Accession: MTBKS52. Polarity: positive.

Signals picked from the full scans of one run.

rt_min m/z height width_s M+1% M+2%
3.71 621.202 3.7e1 3 - -
3.75 667.850 2.9e1 4 - -
3.75 728.193 1.5e1 4 - -
3.75 130.961 4.2e1 3 - -
3.75 141.957 2.9e1 14 - -
3.75 668.819 1.3e1 3 - -
3.78 265.149 7.6e1 3 - -
3.79 586.296 4.4e1 4 - -
3.79 598.127 2.3e1 5 - -
3.79 682.058 1.6e1 6 - -
3.79 1746.416 1.3e1 3 - -
3.80 423.168 7.8e1 5 - -
3.80 680.050 6.3e1 5 - -
3.80 607.590 5.3e1 6 - -
3.80 1217.195 5.1e1 3 - -
3.80 1193.255 4.1e1 2 - -
3.80 1184.262 3.8e1 4 - -
3.81 1183.240 7.2e1 6 - -
3.81 1795.337 7.0e1 4 - -
3.81 1794.302 6.1e1 3 112 -
3.81 1739.404 3.5e1 4 102 -
3.81 636.065 2.0e1 5 - -
3.81 651.103 1.6e1 5 - -
3.82 724.030 2.0e1 4 - -
3.83 177.049 4.4e1 4 - -
3.83 195.063 2.0e1 3 - -
3.84 338.539 3.1e1 3 - -
3.84 186.950 2.4e1 4 - -
3.84 128.949 2.4e1 9 - -
3.85 635.046 4.9e1 6 - -
3.85 600.092 2.2e1 4 - -
3.85 531.149 1.7e1 4 - -
3.86 595.138 5.3e1 4 - -
3.86 461.097 1.8e1 4 - -
3.87 1725.391 8.5e1 2 - -
3.87 600.593 2.8e1 5 - -
3.88 548.132 5.8e1 4 - -
3.88 1199.200 5.4e1 3 60 -
3.88 445.107 2.5e1 3 - -
3.88 225.143 2.5e1 3 - -
3.89 587.125 8.0e1 4 - -
3.90 328.029 2.2e1 2 - -
3.91 463.171 6.8e1 2 - -
3.91 1176.271 3.3e1 3 - -
3.92 411.175 2.2e1 4 - -
3.92 1277.212 4.7e1 3 - -
3.93 627.134 5.4e1 4 - -
3.93 1245.251 3.4e1 4 - -
3.93 773.190 2.5e1 5 - -
3.94 1244.268 4.9e1 4 - -
3.94 625.134 3.2e1 5 - -
3.94 669.057 1.8e1 5 - -
3.94 630.128 1.6e1 4 - -
3.94 626.146 1.5e1 5 - -
3.95 649.101 4.7e1 4 - -
3.95 333.033 2.8e1 4 - -
3.95 157.999 1.4e1 5 - -
3.96 516.138 4.8e1 4 - -
3.96 179.064 2.4e1 4 - -
3.97 177.052 3.3e1 3 - -
3.97 461.244 1.8e1 4 - -
3.97 640.261 6.1e1 3 - -
3.97 758.215 3.8e1 3 - -
3.98 141.958 2.8e1 6 - -
3.98 580.120 2.6e1 3 - -
3.98 175.147 1.6e1 3 - -
3.99 583.147 3.1e1 6 - -
3.99 111.017 2.7e1 7 - -
3.99 729.186 2.5e1 6 - -
4.00 113.964 3.8e1 4 - -
4.02 209.146 6.5e1 3 - -
4.02 128.951 2.9e1 7 - -
4.02 186.957 2.3e1 6 - -
4.03 209.150 8.2e1 3 - -
4.03 141.955 2.3e1 6 - -
4.03 191.140 4.2e1 2 - -
4.03 561.020 2.6e1 2 - -
4.04 272.106 6.4e1 4 - -
4.04 416.218 5.8e1 4 - -
4.05 618.047 6.6e1 3 - -
4.05 1749.322 3.5e1 3 - -
4.05 246.180 3.0e1 4 - -
4.06 452.226 7.9e1 2 - -
4.06 565.705 7.0e1 3 - -
4.06 1152.281 4.8e1 4 - -
4.06 619.063 4.6e1 4 40 -
4.06 1746.311 4.5e1 3 - -
4.07 1521.244 5.6e1 2 - -
4.07 1975.964 3.6e1 3 - -
4.08 549.134 4.9e1 3 - -
4.09 434.005 7.5e1 4 - -
4.10 581.141 5.6e1 10 - -
4.10 293.061 4.3e1 4 - -
4.12 322.172 5.3e1 4 - -
4.12 471.078 4.5e1 3 - -
4.13 151.035 5.3e1 3 - -
4.14 1067.124 2.0e1 6 - -
4.14 186.956 1.5e1 3 - -
4.15 618.055 7.2e1 5 - -
4.15 957.117 4.5e1 4 - -
